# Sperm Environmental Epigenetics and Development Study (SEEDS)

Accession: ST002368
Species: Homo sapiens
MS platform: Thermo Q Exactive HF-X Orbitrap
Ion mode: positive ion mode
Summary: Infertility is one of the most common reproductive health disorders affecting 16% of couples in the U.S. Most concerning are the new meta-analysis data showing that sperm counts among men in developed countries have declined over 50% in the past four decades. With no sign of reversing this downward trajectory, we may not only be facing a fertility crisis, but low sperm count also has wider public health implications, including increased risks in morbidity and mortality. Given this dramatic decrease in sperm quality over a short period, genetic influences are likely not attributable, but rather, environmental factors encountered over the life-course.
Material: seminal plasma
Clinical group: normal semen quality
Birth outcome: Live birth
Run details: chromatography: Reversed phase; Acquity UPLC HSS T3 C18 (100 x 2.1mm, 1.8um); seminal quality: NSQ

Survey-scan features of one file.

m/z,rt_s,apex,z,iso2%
452.211,358,6.5e6,2,-
502.666,358,5.7e6,-,-
628.833,358,4.4e6,-,-
263.132,358,2.7e6,-,-
503.268,358,2.1e6,-,-
837.440,358,2.0e6,-,-
675.341,358,2.0e6,-,-
657.121,360,1.7e7,-,-
602.947,360,8.7e6,-,-
492.997,360,6.5e6,-,-
452.462,360,5.6e6,-,-
503.067,360,5.1e6,-,-
263.131,360,3.1e6,-,-
264.136,360,2.6e6,-,-
263.127,360,1.2e6,-,-
502.231,360,1.1e6,-,-
492.245,361,2.7e7,2,-
155.068,361,2.8e6,-,-
115.075,361,1.7e6,-,-
307.103,361,1.3e6,-,-
263.150,363,1.3e6,-,-
116.071,364,2.1e7,1,-
534.752,364,7.6e6,-,-
534.501,364,7.0e6,2,-
712.333,364,4.7e6,3,-
132.958,366,1.4e7,1,-
91.039,366,7.2e6,-,-
121.084,366,3.7e6,-,-
103.054,366,3.2e6,-,-
191.068,366,1.3e6,-,-
187.108,367,1.3e6,-,-
513.264,369,1.4e7,3,-
487.749,369,1.0e7,-,-
263.146,369,2.7e6,-,-
81.070,369,2.4e6,-,-
462.233,370,2.8e7,3,-
555.281,370,2.1e7,-,-
462.735,370,1.7e7,-,-
479.312,370,5.8e6,-,-
490.291,372,2.5e7,-,-
